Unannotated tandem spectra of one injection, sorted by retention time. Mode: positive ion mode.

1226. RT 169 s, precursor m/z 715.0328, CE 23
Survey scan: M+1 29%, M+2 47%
94.9308=44; 110.9289=45; 153.8205=47; 158.8370=51; 228.9698=100; 280.9077=54; 516.5710=41

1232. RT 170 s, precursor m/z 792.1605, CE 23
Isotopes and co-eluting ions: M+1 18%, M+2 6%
117.0910=1; 147.1634=1; 163.9783=1; 202.0891=1; 228.9683=3; 288.7375=1; 368.3137=1; 463.4311=1; 792.1598=100

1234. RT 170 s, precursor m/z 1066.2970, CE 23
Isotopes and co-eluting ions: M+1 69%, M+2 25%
193.0495=8; 236.1669=5; 237.0770=6; 294.8906=4; 306.7949=4; 385.0912=5; 429.1189=11; 452.0725=4; 599.1147=35; 600.1203=13; 791.1603=4; 864.9391=4; 1005.2388=9; 1049.2689=100; 1050.2705=10

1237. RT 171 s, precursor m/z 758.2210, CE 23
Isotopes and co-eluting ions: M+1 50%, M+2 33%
149.0451=9; 221.0845=15; 225.0435=15; 228.9605=9; 228.9720=7; 239.0953=22; 281.0505=44; 295.1025=9; 299.0615=100; 341.0189=8; 355.0694=40; 359.0280=43; 369.1257=7; 415.0358=43; 429.0880=67; 429.1185=7; 503.1068=55; 758.2274=10

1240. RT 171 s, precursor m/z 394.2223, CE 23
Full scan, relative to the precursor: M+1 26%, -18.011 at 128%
54.0731=93; 90.0828=100; 295.7626=88

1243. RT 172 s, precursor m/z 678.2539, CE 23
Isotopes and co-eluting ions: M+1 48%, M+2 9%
83.0862=37; 86.0848=33; 102.1280=45; 228.9634=100; 400.9039=32; 423.3494=36; 441.4882=33; 490.9753=47; 625.2444=39; 646.5353=35

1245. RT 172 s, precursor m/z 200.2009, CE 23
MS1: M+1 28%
88.0756=1; 200.2007=100

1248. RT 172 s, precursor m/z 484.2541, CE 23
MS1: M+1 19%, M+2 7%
185.9015=28; 228.9633=100; 244.3040=31; 262.2062=29; 337.1257=38; 443.0137=33

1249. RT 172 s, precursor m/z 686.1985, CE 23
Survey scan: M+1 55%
73.0468=11; 107.9666=13; 208.0345=8; 222.0844=10; 228.9651=35; 239.0953=8; 343.0161=8; 355.0698=28; 356.0712=15; 357.0683=28; 359.0290=22; 360.0290=19; 361.0258=20; 429.0887=35; 430.0883=37; 431.0863=100; 601.1214=9; 686.1968=13

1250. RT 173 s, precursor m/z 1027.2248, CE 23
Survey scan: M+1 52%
186.0389=1; 188.8742=1; 228.9651=6; 340.0717=1; 390.2655=1; 599.1150=9; 600.1234=1; 634.7725=1; 636.1114=1; 654.6125=1; 1027.2257=100

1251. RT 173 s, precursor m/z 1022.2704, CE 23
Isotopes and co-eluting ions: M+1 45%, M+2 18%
112.9372=3; 151.1799=3; 164.1382=3; 193.0500=8; 366.0546=3; 385.0918=3; 386.0956=4; 400.4308=3; 429.1190=5; 431.1200=3; 453.7223=3; 599.1161=21; 600.1219=4; 791.1571=3; 1007.2498=100; 1008.2622=4

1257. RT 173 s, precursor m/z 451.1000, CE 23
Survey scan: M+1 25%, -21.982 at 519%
50.0151=4; 70.0460=3; 123.9007=4; 151.0746=4; 160.9210=4; 228.9684=7; 289.7010=3; 336.2891=4; 409.7464=4; 451.0994=100

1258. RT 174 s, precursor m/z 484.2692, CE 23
185.7964=26; 199.0831=30; 241.1857=27; 290.7399=25; 337.1263=36; 344.8234=26; 348.8965=26; 355.7075=32; 396.9033=26; 484.2750=100

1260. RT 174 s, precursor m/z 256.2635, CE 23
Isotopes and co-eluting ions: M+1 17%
256.2632=100

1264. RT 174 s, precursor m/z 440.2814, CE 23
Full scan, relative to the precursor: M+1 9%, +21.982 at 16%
62.0727=23; 72.1064=21; 107.1346=19; 114.0474=23; 223.8342=21; 228.9608=26; 311.1304=100

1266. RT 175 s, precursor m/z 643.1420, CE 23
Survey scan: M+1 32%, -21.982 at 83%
73.9415=2; 166.1271=2; 228.9580=2; 228.9705=2; 303.2775=1; 518.5827=1; 541.1401=1; 643.1411=100

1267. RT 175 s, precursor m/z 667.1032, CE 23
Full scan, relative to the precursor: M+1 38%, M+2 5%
154.0952=34; 356.0826=30; 554.3718=29; 599.1168=100; 611.9517=27; 626.3580=32

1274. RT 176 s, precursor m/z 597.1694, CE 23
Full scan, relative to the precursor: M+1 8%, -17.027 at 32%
161.8659=56; 228.9640=66; 255.0682=60; 338.7831=58; 372.3042=60; 580.1422=100

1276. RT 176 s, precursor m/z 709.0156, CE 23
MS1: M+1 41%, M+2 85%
197.1342=4; 228.9659=5; 475.6785=5; 482.1568=4; 500.7453=4; 553.3230=4; 599.1149=100; 651.0563=14; 709.0159=26

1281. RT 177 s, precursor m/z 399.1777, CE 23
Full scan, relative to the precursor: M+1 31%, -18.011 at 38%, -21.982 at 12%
129.0823=3; 139.1693=2; 190.9702=3; 228.9695=6; 241.9706=3; 327.8774=3; 357.8519=3; 399.1777=100

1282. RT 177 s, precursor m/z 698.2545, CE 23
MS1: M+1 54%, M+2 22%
171.0112=62; 202.0658=100; 228.9661=84; 295.1030=65; 307.3548=59; 369.1222=68

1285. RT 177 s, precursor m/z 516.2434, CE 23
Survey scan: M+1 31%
88.0670=1; 98.9498=1; 123.0841=1; 135.9263=1; 458.2907=1; 516.2427=100

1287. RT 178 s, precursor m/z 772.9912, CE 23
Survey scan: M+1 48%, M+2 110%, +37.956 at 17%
80.9480=65; 144.1785=51; 202.0888=100; 228.9616=89; 228.9734=63; 381.4457=56; 554.5214=58; 599.1093=58; 683.6270=55

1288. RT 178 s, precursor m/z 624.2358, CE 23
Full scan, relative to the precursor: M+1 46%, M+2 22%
98.8800=75; 228.9605=100

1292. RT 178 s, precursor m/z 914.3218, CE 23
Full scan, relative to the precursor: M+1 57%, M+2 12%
102.1276=100; 202.0888=18; 227.9519=10; 228.9653=48; 378.2305=11; 418.3012=11; 437.4189=11; 599.1177=32

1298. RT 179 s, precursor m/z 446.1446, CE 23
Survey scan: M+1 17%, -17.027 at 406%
137.1346=60; 194.8099=64; 228.9693=100

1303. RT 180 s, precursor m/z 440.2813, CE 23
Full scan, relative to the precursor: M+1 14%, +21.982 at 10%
83.0893=68; 89.0850=68; 168.8878=64; 194.2156=71; 228.9666=100; 231.9037=62; 416.3876=62

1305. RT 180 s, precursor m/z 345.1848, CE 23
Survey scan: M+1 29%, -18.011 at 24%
50.0565=51; 92.9477=52; 130.0893=51; 133.9642=54; 150.9241=50; 228.9641=100; 279.1485=51

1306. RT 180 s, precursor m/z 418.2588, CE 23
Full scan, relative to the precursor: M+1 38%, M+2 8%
51.8991=95; 74.0971=88; 88.9780=83; 347.8416=100

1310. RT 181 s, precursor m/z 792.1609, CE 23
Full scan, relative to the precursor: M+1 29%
116.0928=1; 150.8929=1; 161.8007=1; 175.1329=1; 228.9699=3; 492.4440=1; 703.5150=1; 792.1603=100

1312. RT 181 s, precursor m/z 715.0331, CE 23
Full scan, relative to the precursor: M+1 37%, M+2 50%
133.8674=78; 171.8348=85; 173.2202=80; 311.6782=73; 371.8742=73; 394.1752=66; 557.2038=69; 576.6109=100

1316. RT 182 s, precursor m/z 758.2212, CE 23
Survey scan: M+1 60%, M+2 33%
149.0451=15; 167.0555=8; 202.0891=11; 221.0846=19; 225.0425=9; 228.9640=7; 239.0953=17; 281.0509=53; 295.1031=16; 299.0615=100; 331.0565=7; 341.0184=20; 355.0694=55; 359.0283=48; 415.0359=52; 429.0880=72; 503.1078=76; 752.2215=7

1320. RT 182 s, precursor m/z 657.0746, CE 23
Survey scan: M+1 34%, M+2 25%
74.9885=2; 80.9478=100; 146.1693=2; 188.9157=2; 228.9640=6; 229.0896=2; 245.8669=2; 329.9690=2; 599.1146=17

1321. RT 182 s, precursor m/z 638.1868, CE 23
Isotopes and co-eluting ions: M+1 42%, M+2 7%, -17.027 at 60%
85.0564=42; 228.9713=78; 282.0642=48; 285.7142=46; 340.3242=43; 432.8942=43; 565.9103=48; 621.1597=100

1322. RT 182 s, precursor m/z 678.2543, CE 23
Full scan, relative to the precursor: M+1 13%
113.0416=38; 216.1997=46; 228.9586=97; 228.9721=100; 317.0976=44; 333.3377=46; 453.8266=42

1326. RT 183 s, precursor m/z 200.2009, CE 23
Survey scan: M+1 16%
88.0757=1; 200.2008=100

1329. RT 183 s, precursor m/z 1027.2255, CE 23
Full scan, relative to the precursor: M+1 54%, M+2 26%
120.1001=1; 124.9365=1; 130.1133=1; 174.9577=1; 228.9629=1; 280.3037=1; 323.9689=1; 356.8542=1; 599.1158=2; 600.1174=2; 607.9483=1; 678.8372=1; 728.8691=1; 791.1595=1; 1027.2251=100

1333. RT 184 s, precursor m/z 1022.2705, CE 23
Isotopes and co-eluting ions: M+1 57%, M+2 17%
149.0233=1; 193.0496=8; 202.0890=1; 228.9590=1; 237.0763=2; 385.0916=9; 429.1175=9; 577.1347=2; 599.1149=2; 961.2169=2; 1005.2432=100; 1006.2476=6

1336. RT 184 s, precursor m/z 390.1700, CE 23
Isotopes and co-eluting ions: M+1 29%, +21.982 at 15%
85.9749=87; 168.9226=100; 243.7992=93; 268.0972=91; 291.2615=91; 328.8549=85; 361.3322=98

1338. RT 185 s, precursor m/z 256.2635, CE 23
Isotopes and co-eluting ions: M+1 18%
256.2633=100

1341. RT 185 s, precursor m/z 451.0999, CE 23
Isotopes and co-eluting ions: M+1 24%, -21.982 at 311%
107.8606=4; 183.0024=5; 188.8288=6; 199.0753=9; 202.0889=9; 228.9645=12; 317.1923=5; 414.1433=5; 451.0999=100

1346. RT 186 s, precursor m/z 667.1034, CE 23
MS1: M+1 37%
184.0743=71; 191.0604=61; 198.8720=58; 378.0994=68; 378.7789=62; 418.0695=64; 498.8780=59; 599.1151=100

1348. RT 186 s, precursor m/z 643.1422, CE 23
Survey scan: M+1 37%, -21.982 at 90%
180.9063=3; 202.0778=20; 228.9662=4; 250.8692=3; 643.1411=100

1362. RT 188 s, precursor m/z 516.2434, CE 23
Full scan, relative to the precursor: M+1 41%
56.9987=1; 88.9779=1; 181.8606=1; 202.0776=5; 228.9607=2; 398.4557=1; 426.8539=1; 467.1493=1; 516.2429=100

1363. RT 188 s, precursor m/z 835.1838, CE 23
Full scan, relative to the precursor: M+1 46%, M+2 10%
100.0250=1; 110.9982=1; 202.0776=4; 228.0845=1; 320.9494=1; 355.0696=1; 457.1401=1; 548.3472=1; 575.5488=1; 835.1827=100

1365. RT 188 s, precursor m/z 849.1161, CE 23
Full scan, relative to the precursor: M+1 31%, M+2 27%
117.0913=4; 172.8822=2; 175.1339=2; 202.0779=7; 217.2583=2; 228.9595=3; 228.9729=3; 233.1730=2; 338.6950=1; 366.7133=2; 631.0829=2; 782.9418=2; 791.1569=100; 792.1620=4

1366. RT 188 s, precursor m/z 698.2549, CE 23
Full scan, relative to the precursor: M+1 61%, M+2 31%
199.9575=19; 202.0777=100; 215.2318=22; 221.0838=22; 501.3360=20

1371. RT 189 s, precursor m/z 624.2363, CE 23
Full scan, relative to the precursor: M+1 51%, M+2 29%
71.0208=43; 90.1026=49; 93.8695=49; 128.9145=47; 145.0049=51; 222.7540=54; 228.9574=81; 228.9719=100; 316.8080=47; 504.3933=56

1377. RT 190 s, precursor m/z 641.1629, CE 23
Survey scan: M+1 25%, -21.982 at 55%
191.2251=2; 211.2191=2; 213.2166=2; 228.9654=6; 278.8607=2; 366.8508=2; 408.0433=2; 414.1585=2; 641.1620=100

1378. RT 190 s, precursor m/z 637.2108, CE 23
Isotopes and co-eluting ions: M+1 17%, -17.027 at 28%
263.2700=13; 355.7436=17; 372.1920=13; 620.1824=100

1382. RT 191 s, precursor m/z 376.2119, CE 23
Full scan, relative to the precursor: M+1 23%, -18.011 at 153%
168.8726=39; 202.0657=84; 228.9659=100; 339.1539=43; 343.7579=36

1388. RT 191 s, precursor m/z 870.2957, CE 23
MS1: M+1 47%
97.8808=13; 102.1276=100; 179.9424=12; 228.9686=21; 274.1816=12; 502.9238=13; 591.9337=13; 708.5441=21

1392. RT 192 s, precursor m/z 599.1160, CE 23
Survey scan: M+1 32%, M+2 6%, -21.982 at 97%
228.9672=1; 599.1151=100

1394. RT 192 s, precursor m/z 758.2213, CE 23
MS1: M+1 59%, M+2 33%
142.9430=6; 149.0452=9; 167.0556=9; 221.0841=12; 228.9588=11; 228.9715=8; 239.0952=17; 281.0510=43; 299.0615=100; 341.0175=14; 355.0703=45; 359.0276=36; 389.4683=6; 415.0358=54; 429.0881=61; 475.0024=8; 503.1068=57; 619.1580=6

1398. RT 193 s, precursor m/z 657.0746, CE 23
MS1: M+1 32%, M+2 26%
80.9478=100; 188.9998=6; 228.9580=16; 228.9736=16; 421.3797=6; 599.1157=23

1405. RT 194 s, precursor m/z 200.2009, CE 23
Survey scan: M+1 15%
88.0757=1; 200.2009=100

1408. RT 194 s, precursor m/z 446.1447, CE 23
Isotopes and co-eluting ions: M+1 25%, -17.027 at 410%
53.0935=85; 60.3113=88; 60.5052=84; 63.4851=96; 65.4162=92; 111.2381=99; 164.0412=100

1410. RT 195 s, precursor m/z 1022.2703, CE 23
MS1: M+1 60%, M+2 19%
193.0496=9; 237.0755=2; 385.0913=9; 429.1178=10; 577.1306=2; 961.2180=2; 1005.2431=100; 1006.2458=5

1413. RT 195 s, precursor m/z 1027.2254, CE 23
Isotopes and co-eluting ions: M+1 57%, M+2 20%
198.0997=1; 228.9700=1; 470.7630=1; 599.1193=1; 791.1579=1; 948.0717=1; 1010.2546=1; 1027.2251=100

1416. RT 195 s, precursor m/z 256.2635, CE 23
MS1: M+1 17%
228.9645=1; 256.2632=100

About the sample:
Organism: Homo sapiens
Acquired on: Thermo Orbitrap Exploris 240
Preparation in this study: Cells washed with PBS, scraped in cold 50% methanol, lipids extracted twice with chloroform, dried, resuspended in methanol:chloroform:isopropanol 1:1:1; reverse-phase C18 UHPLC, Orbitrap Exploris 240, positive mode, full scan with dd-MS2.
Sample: strain: HFF-hTERT fibroblasts; time: 72 hours post infection; material: cultured fibroblast cells; treatment: HCMV infection (TB40/E-GFP); chromatography: Reversed phase; Phenomenex Kinetex C18 (100 x 2.1mm,2.6um)
Title: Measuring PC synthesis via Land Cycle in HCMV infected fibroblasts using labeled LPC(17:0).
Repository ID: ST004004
